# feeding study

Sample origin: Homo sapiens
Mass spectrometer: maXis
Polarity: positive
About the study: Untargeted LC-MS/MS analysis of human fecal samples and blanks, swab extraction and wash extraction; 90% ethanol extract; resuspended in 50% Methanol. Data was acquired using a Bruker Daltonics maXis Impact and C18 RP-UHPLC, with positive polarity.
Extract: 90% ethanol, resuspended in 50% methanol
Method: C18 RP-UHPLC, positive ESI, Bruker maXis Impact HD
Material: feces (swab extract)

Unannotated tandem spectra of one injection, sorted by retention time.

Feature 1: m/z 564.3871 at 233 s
mz,intensity
87.0481,6
89.0639,62
90.0674,4
103.0437,5
131.0762,5
133.0923,100
134.0952,8
175.1034,3
177.1210,39
178.1239,4
221.1495,7
265.1765,4
315.1628,5
547.3597,14
548.3614,4

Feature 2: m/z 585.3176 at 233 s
mz,intensity
133.0926,5
213.1344,7
525.3144,8
583.3228,100
585.3189,33

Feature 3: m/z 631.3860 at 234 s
mz,intensity
87.0484,7
89.0642,19
99.0493,7
111.0495,8
125.0664,5
129.0609,4
133.0926,31
155.0782,12
173.0895,4
177.1208,10
199.1074,3
287.1647,3
629.3471,100

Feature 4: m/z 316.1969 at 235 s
mz,intensity
125.0114,22
145.0248,44
159.1003,30
161.0726,47
163.0365,37
174.0821,26
183.0875,20
189.0539,77
196.0957,29
205.1018,22
207.0652,89
218.1093,23
233.0818,100
251.0928,63
271.1456,29
275.0717,89
277.1107,80
293.1583,47

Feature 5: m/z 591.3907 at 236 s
mz,intensity
87.0483,8
89.0643,73
90.0680,3
131.0774,6
133.0928,100
134.0964,7
175.1067,5
177.1215,29
178.1246,3
221.1509,4

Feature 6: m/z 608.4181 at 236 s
mz,intensity
87.0487,6
89.0645,61
103.0447,3
131.0773,5
133.0928,100
134.0968,8
175.1054,5
177.1217,40
178.1247,4
221.1504,9
265.1783,4
273.1385,3
309.2069,3
591.3896,17
592.3928,5
608.4185,5

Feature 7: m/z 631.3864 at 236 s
mz,intensity
89.0642,6
111.0493,4
133.0930,12
155.0792,5
213.1352,3
628.3566,40
629.3498,100

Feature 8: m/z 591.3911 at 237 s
mz,intensity
87.0485,6
89.0646,83
133.0930,100
134.0975,8
175.1063,7
177.0643,4
177.1211,34
178.1251,5
180.1109,7
181.0582,9
201.1341,7
203.0421,5
207.0779,4
213.1353,4
221.1495,7
229.1326,5
229.1669,4
413.0906,8

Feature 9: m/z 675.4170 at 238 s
mz,intensity
87.0489,3
89.0647,10
99.0499,4
111.0499,4
133.0931,17
155.0786,7
177.1216,6
673.3777,100

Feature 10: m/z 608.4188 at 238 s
mz,intensity
87.0489,7
89.0643,56
103.0433,10
133.0929,100
134.0970,7
145.0360,12
169.1423,6
177.0649,45
177.1219,38
181.0583,13
221.1495,9
229.1332,7
273.1403,7
287.1580,10
403.2354,9
442.2908,8
527.3178,8
591.3892,16

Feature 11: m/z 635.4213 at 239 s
mz,intensity
87.0489,10
89.0647,67
131.0776,6
133.0932,100
134.0968,7
175.0490,6
175.1060,6
177.1219,35
178.1243,4
207.0772,11
221.1502,5

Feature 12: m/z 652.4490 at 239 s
mz,intensity
87.0494,6
89.0646,53
131.0780,6
133.0933,100
134.0966,8
175.1061,6
177.1222,48
178.1259,4
221.1508,10
265.1797,4
309.2072,3
635.4212,20
636.4260,7
652.4480,11

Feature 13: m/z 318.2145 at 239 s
mz,intensity
73.0323,50
80.0590,8
87.0490,14
89.0647,100
102.0727,10
124.0847,18
133.0934,52
150.0999,41
151.1035,8
177.1213,10
180.1123,10
195.1010,17
196.1079,22
226.0862,11
240.1017,9
241.1122,27
255.1269,8
256.1136,10

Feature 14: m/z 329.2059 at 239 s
mz,intensity
85.0334,16
89.0647,100
107.0913,10
110.0774,12
120.0896,17
123.0869,11
130.0929,19
133.0935,72
145.0355,11
152.0724,12
177.1241,29
180.1117,13
196.1815,39
197.0710,19
241.2068,11
245.0751,12
259.2138,15
300.0869,12

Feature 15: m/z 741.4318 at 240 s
mz,intensity
133.0941,1
741.4318,100

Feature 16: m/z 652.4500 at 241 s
mz,intensity
87.0490,6
89.0644,46
103.0448,9
131.0768,5
133.0935,100
134.0965,6
175.1068,5
177.0647,5
177.1220,39
178.1259,6
180.1124,4
213.1361,6
221.1521,11
319.1515,3
359.2024,4
635.4225,15
636.4232,6
652.4478,10

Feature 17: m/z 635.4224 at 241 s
mz,intensity
70.0684,7
89.0648,29
133.0936,37
175.0500,15
177.1236,15
183.1608,15
186.1347,23
197.0551,6
207.0770,31
211.1577,17
214.1311,15
215.1523,100
216.1554,7
263.1555,20
274.1090,9
311.1894,12
364.2101,7
425.3010,24

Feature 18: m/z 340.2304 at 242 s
mz,intensity
71.0541,4
73.0328,45
80.0595,14
87.0492,10
89.0650,100
90.0680,4
102.0735,13
110.0768,3
111.0796,4
124.0874,12
133.0939,60
164.0795,3
177.1232,12

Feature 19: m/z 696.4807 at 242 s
mz,intensity
87.0494,7
89.0650,51
131.0772,7
133.0938,100
134.0971,6
175.1069,7
177.1229,46
178.1260,6
221.1514,10
265.1805,4
309.2094,4
679.4521,23
680.4575,7
696.4778,13

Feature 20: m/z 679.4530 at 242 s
mz,intensity
87.0492,6
89.0650,60
131.0780,7
133.0939,100
134.0971,6
175.1068,8
177.1225,32
221.1532,6

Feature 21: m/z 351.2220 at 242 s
mz,intensity
84.0861,7
87.0487,7
89.0654,100
110.0775,18
120.0867,8
124.0808,9
131.0770,8
132.0873,8
133.0942,74
134.1026,16
144.0844,8
148.1196,8
159.1028,11
177.1231,39
194.1299,11
288.2161,8
343.1865,7
349.2065,8

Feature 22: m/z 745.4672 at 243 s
mz,intensity
742.4407,2
745.4675,100

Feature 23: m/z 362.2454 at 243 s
mz,intensity
73.0331,38
80.0599,11
87.0497,12
89.0653,100
90.0683,4
102.0737,22
124.0881,13
131.0778,3
133.0945,67
134.0980,4
177.1233,15

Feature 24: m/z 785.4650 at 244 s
mz,intensity
89.0658,1
133.0944,2
177.1227,1
785.4639,100

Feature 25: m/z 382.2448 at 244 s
mz,intensity
87.0488,26
89.0653,100
133.0944,82
161.0747,22
163.0367,22
177.1240,39
180.1137,34
189.0552,30
196.0979,33
207.0678,42
218.1125,30
233.0841,73
240.1281,28
251.0970,56
277.1140,66
321.1432,29
359.2058,55
365.1726,21

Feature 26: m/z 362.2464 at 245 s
mz,intensity
73.0332,40
80.0599,11
87.0500,10
89.0654,100
90.0681,4
102.0748,18
124.0883,9
130.0731,4
132.0902,5
133.0940,46
134.0985,4
146.1051,10
156.0861,3
169.1452,8
170.0717,13
177.1233,12
185.0830,7
215.1528,4

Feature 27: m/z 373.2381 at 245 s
mz,intensity
87.0499,9
89.0655,100
102.0745,7
109.1080,8
116.0783,6
124.0878,5
125.1040,8
133.0947,85
135.1244,8
144.0839,7
171.1111,7
177.1232,36
189.1236,8
215.1553,9
233.1688,40
234.1730,7
305.1764,5
354.2885,6

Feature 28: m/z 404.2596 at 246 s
mz,intensity
87.0497,30
89.0654,100
99.0505,31
111.0512,29
122.0726,18
133.0949,81
144.0868,20
166.0989,18
177.1237,39
189.0574,17
196.0986,25
207.0679,21
233.0858,34
240.1286,20
251.0974,27
277.1150,39
321.1419,16
381.2203,33

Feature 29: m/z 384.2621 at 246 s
mz,intensity
58.0481,3
73.0335,32
80.0598,15
87.0497,12
89.0657,100
90.0691,5
102.0745,17
111.0806,3
124.0892,13
133.0946,62
134.0987,4
177.1245,14
260.1455,6

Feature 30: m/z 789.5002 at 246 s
mz,intensity
133.0950,1
217.1341,1
274.1114,1
786.4738,1
789.5002,100

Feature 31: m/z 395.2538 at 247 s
mz,intensity
73.0334,7
87.0507,6
89.0657,100
102.0743,7
124.0877,7
131.0792,8
133.0949,90
134.0986,8
144.0862,12
177.1241,45
178.1266,6
180.1142,6
217.1187,5
221.1538,9
277.1627,8
331.1970,6
375.2284,5
391.2236,5

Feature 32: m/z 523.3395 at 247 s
mz,intensity
87.0499,21
89.0659,91
95.0560,11
99.0511,13
111.0514,24
113.0672,9
131.0792,9
133.0953,100
137.0696,14
155.0810,25
177.1241,25
195.1363,10
199.1106,14
243.1398,14
331.1987,9
520.3007,16
520.8036,11
521.3015,9

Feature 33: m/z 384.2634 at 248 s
mz,intensity
73.0342,33
73.0713,4
80.0600,19
84.0858,5
87.0496,7
89.0660,100
102.0745,21
111.0814,3
124.0895,9
131.0786,4
133.0951,61
134.1025,6
177.1251,14
180.1147,6
348.2441,3

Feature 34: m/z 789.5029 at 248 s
mz,intensity
89.0660,1
126.0636,1
133.0953,1
167.0462,1
186.0906,1
197.0598,1
204.1019,1
217.1346,3
245.1457,1
274.1132,2
292.1248,1
358.2379,1
484.3368,1
705.4496,1
706.4500,1
786.4731,2
787.4812,1
789.5031,100

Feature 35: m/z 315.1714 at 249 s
mz,intensity
97.0825,13
98.0908,23
102.0442,39
124.0852,8
125.0146,98
130.0652,100
135.1021,10
148.0863,12
153.0480,10
164.1062,9
165.1141,22
167.0751,9
176.0616,88
177.1145,17
181.0928,15
191.1317,29
224.1138,11
277.0590,13

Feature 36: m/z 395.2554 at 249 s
mz,intensity
89.0662,47
125.0145,25
133.0956,47
137.0928,60
138.1004,8
139.1326,8
156.0871,8
169.0935,8
177.1257,17
180.1150,14
181.1832,22
213.1580,100
214.1623,21
231.1544,6
259.1577,9
263.1418,16
277.1642,34
308.2043,7

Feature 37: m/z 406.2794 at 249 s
mz,intensity
73.0338,33
80.0603,20
87.0505,12
89.0663,100
90.0694,5
102.0749,22
124.0900,13
131.0792,3
133.0961,69
134.1001,4
166.0992,6
177.1248,20
206.1340,5
279.1547,6

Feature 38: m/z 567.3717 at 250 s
mz,intensity
87.0505,18
89.0663,74
95.0561,9
111.0522,20
113.0680,8
133.0958,100
137.0696,13
155.0825,22
177.1254,30
195.1375,10
199.1112,13
239.1670,8
243.1411,12
287.1713,11
331.2003,8
564.3334,19
564.8363,13
565.3326,10

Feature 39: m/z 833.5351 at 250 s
mz,intensity
133.0956,1
830.5078,1
833.5353,100

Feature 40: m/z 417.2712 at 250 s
mz,intensity
80.0601,5
87.0501,9
89.0660,100
102.0756,10
124.0892,11
131.0789,7
133.0956,92
134.0989,4
144.0863,11
166.1002,5
167.0830,6
177.1252,44
180.1162,5
181.0630,4
221.1539,6
287.1686,4
347.1938,4
391.2216,7

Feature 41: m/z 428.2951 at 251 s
mz,intensity
73.0340,29
80.0606,14
87.0505,15
89.0666,100
90.0697,6
102.0754,25
124.0902,17
131.0801,3
133.0961,75
134.0992,5
146.1043,4
155.1116,3
177.1258,22

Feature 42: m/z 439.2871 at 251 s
mz,intensity
73.0338,4
80.0603,5
87.0512,7
89.0666,89
102.0753,9
124.0898,10
131.0798,6
133.0962,100
134.0994,8
144.0877,14
166.1024,6
177.1258,50
178.1298,5
180.1168,9
199.1100,4
221.1548,9
435.2548,5
437.2693,5

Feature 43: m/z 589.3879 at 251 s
mz,intensity
87.0507,15
89.0665,70
95.0565,8
111.0525,17
113.0682,8
131.0806,8
133.0962,100
137.0704,14
155.0823,19
177.1261,31
195.1378,9
199.1119,12
239.1677,8
243.1416,10
287.1716,9
331.2005,8
586.3490,20
586.8512,15

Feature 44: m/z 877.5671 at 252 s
mz,intensity
89.0667,1
133.0962,1
484.3377,1
874.5401,1
877.5665,100

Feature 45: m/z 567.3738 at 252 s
mz,intensity
87.0511,15
89.0663,79
99.0519,9
111.0526,15
113.0677,9
131.0804,10
133.0959,100
134.0993,8
137.0709,10
155.0825,19
175.1098,7
177.1261,26
195.1386,10
199.1116,10
213.1403,8
243.1406,8
287.1720,10
564.3364,9

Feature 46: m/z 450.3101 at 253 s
mz,intensity
73.0341,28
80.0608,18
87.0510,14
89.0667,100
90.0706,5
102.0757,29
111.0826,4
124.0907,21
131.0809,4
133.0963,94
134.1008,6
146.1055,6
155.1125,4
177.1263,27
221.1553,3
447.2726,7
447.7731,6

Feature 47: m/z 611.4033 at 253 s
mz,intensity
87.0509,16
89.0666,70
111.0528,14
113.0688,7
133.0963,100
137.0706,12
155.0828,19
175.1096,8
177.0690,8
177.1264,31
195.1381,8
199.1125,12
243.1420,10
287.1726,10
331.2019,8
608.3655,30
608.8673,19
609.3678,11

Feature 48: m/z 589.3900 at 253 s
mz,intensity
87.0509,17
89.0669,75
95.0569,7
111.0529,15
113.0682,9
131.0807,9
133.0964,100
134.1001,8
137.0705,11
155.0826,18
175.1108,8
177.1264,32
195.1382,8
199.1128,10
239.1680,7
243.1418,10
287.1727,8
586.3524,8

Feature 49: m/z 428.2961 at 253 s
mz,intensity
73.0346,25
80.0608,11
87.0510,9
89.0667,100
90.0710,8
102.0755,18
123.0923,7
124.0898,20
133.0965,78
177.1264,20
180.1167,5
189.0582,6
233.0888,10
251.0994,6
277.1177,8
300.1595,5
301.1446,9
303.1248,10

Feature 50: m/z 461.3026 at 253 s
mz,intensity
73.0342,4
80.0607,5
87.0511,10
89.0665,91
90.0705,6
102.0758,10
124.0902,10
131.0805,7
133.0966,100
134.1004,8
144.0882,18
166.1030,7
177.1261,52
178.1299,5
199.1106,4
221.1556,11
287.1682,5
391.2235,5

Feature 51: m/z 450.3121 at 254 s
mz,intensity
73.0341,27
80.0610,15
87.0509,15
89.0670,100
90.0705,5
102.0755,29
111.0817,4
124.0907,19
131.0802,3
133.0965,86
134.1002,5
146.1064,5
155.1114,4
177.1262,20

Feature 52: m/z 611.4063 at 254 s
mz,intensity
87.0513,19
89.0668,74
111.0528,14
113.0687,8
131.0807,8
133.0966,100
134.1005,7
137.0709,10
155.0828,15
175.1111,7
177.0695,15
177.1268,32
195.1391,9
199.1130,9
239.1685,9
243.1428,9
287.1731,8
608.3664,9

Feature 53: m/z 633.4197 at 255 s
mz,intensity
87.0513,15
89.0670,65
111.0528,11
113.0689,7
131.0808,7
133.0967,100
137.0710,9
155.0829,16
175.1106,7
177.1266,34
195.1387,8
199.1128,9
239.1687,9
243.1427,10
287.1725,9
331.2032,8
630.3811,23
630.8831,15

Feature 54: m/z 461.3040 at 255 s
mz,intensity
73.0340,8
87.0516,11
89.0669,90
90.0694,6
102.0753,7
110.0792,7
124.0911,9
130.0965,6
133.0965,100
134.1005,8
144.0884,19
166.1040,11
177.1269,48
221.1552,11
305.1835,7
349.2121,5
393.2437,6
437.2708,7

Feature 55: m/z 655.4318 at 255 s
mz,intensity
87.0512,13
89.0671,59
111.0528,12
131.0812,9
133.0969,100
137.0705,10
155.0829,16
177.1267,33
199.1130,10
243.1426,11
287.1721,10
331.2028,9
375.2329,8
481.3031,8
652.3966,79
652.8982,46
653.3984,24
653.9014,8

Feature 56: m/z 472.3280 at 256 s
mz,intensity
73.0348,24
80.0614,18
87.0516,12
89.0673,100
90.0708,4
102.0758,29
110.0802,9
111.0825,7
124.0911,20
131.0812,4
133.0972,83
134.1007,6
146.1065,6
155.1126,4
156.0903,12
157.0924,4
177.1273,26
469.3495,6

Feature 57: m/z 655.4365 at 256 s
mz,intensity
87.0512,14
89.0671,59
111.0535,11
113.0694,7
131.0811,7
133.0971,100
137.0712,8
155.0837,14
177.1273,32
195.1394,7
199.1137,9
239.1691,7
243.1437,7
287.1736,8
331.2031,7
652.3986,25
652.8998,16
653.4007,9

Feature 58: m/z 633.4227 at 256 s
mz,intensity
87.0513,13
89.0673,63
111.0532,11
113.0689,7
131.0814,7
133.0972,100
134.1004,7
137.0713,9
155.0832,12
177.1271,30
195.1395,7
199.1136,6
239.1691,6
243.1437,7
283.2006,6
287.1734,7
331.2028,7
630.3848,9

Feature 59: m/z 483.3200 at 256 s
mz,intensity
87.0511,9
89.0670,86
102.0766,8
110.0800,26
124.0908,8
133.0971,100
134.1005,7
144.0893,16
156.0900,40
166.1041,9
177.1274,50
221.1579,9
327.1857,6
420.3214,9
438.3326,32
439.3370,10
466.3293,19
467.3326,6

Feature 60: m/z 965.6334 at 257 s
mz,intensity
89.0670,1
133.0972,3
177.1269,1
961.6174,1
961.6780,1
962.6013,1
962.6783,1
965.6334,100

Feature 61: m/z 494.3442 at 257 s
mz,intensity
73.0348,22
80.0617,17
87.0518,14
89.0675,100
90.0708,5
102.0763,30
111.0823,4
117.1014,3
124.0916,23
131.0817,4
133.0974,96
134.1012,7
146.1062,5
155.1126,9
177.1276,26
184.0894,5
491.3030,4
491.8064,4

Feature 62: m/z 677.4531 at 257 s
mz,intensity
87.0516,14
89.0675,63
111.0535,10
113.0696,7
131.0815,8
133.0975,100
137.0714,9
155.0840,14
175.1120,7
177.1277,35
195.1400,7
199.1138,8
243.1444,7
283.2003,7
287.1743,9
674.4151,25
674.9167,19
675.4173,8

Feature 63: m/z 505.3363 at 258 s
mz,intensity
87.0512,8
89.0674,79
90.0708,4
102.0765,8
124.0914,7
131.0816,6
133.0974,100
134.1010,7
144.0896,21
155.1136,5
166.1041,8
175.1120,4
177.1278,51
178.1315,6
221.1576,13
287.1714,4
479.2893,4
481.3044,4

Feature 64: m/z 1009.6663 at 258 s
mz,intensity
89.0675,1
133.0980,2
177.1283,1
1005.7155,1
1006.7139,1
1009.6653,100

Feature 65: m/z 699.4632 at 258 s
mz,intensity
87.0518,13
89.0674,54
111.0537,10
131.0817,8
133.0975,100
134.1012,7
137.0717,9
155.0837,13
175.1120,8
177.1276,35
199.1142,8
239.1704,8
243.1435,8
287.1744,8
331.2049,7
696.4294,39
696.9313,28
697.4316,15

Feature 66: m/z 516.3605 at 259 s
mz,intensity
73.0350,17
80.0616,17
87.0517,14
89.0675,94
90.0710,5
102.0766,31
111.0826,5
124.0918,25
131.0816,4
133.0978,100
134.1015,7
146.1069,7
155.1126,8
177.1284,30
184.0895,3
221.1582,4
513.3204,5
513.8220,4

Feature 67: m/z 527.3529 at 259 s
mz,intensity
80.0617,4
87.0519,8
89.0677,77
90.0713,5
102.0768,10
124.0918,8
131.0819,5
133.0978,100
134.1013,7
144.0900,25
155.1128,4
166.1044,11
177.1281,53
178.1317,6
188.1200,4
221.1585,15
479.2917,4
525.3329,5

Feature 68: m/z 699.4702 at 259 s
mz,intensity
87.0519,15
89.0677,58
111.0536,8
113.0699,7
131.0816,9
133.0977,100
134.1011,7
137.0718,9
155.0843,12
175.1122,8
177.1282,36
199.1147,7
239.1703,8
243.1442,7
287.1752,8
696.4308,22
696.9324,14
697.4334,8

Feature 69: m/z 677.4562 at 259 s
mz,intensity
87.0522,14
89.0674,65
111.0543,9
113.0701,8
131.0817,8
133.0978,100
134.1012,8
137.0717,9
155.0840,14
177.1283,37
195.1404,6
199.1156,9
221.1583,7
239.1702,7
243.1438,9
283.2012,6
287.1750,8
674.4163,11

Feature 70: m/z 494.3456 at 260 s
mz,intensity
73.0349,8
87.0520,14
89.0675,77
95.0575,6
102.0769,9
104.1161,7
111.0535,12
113.0695,8
124.0911,9
133.0977,91
134.1017,7
137.0717,9
155.0840,7
177.1276,24
184.0899,100
437.2773,11
478.3338,6
481.3044,9

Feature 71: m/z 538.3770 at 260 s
mz,intensity
73.0352,15
80.0619,14
87.0522,14
89.0679,90
90.0714,5
102.0768,32
111.0829,5
124.0919,23
131.0819,5
133.0982,100
134.1019,7
146.1068,7
155.1134,10
177.1286,30
221.1584,4
535.3356,6
535.8401,3

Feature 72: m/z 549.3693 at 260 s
mz,intensity
87.0521,6
89.0677,73
102.0769,6
124.0922,9
131.0825,5
133.0982,100
134.1016,7
144.0900,28
146.1066,4
155.1138,4
166.1054,14
175.1138,4
177.1286,56
178.1320,5
188.1203,5
221.1592,13
331.2042,3
479.2915,4

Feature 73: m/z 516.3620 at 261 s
mz,intensity
73.0352,11
80.0616,13
87.0517,10
89.0679,83
102.0766,31
124.0918,23
131.0828,6
133.0981,100
134.1012,7
146.1073,7
155.1135,7
177.1290,25
184.0906,9
349.2170,6
393.2461,7
437.2777,11
468.3512,9
481.3085,13

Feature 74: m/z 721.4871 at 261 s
mz,intensity
87.0520,14
89.0677,60
111.0544,7
113.0704,6
131.0818,6
133.0980,100
134.1015,7
137.0727,8
155.0845,11
175.1122,9
177.1283,41
199.1149,6
239.1715,7
283.2015,7
287.1764,8
718.4496,16
718.9499,10
719.4510,7
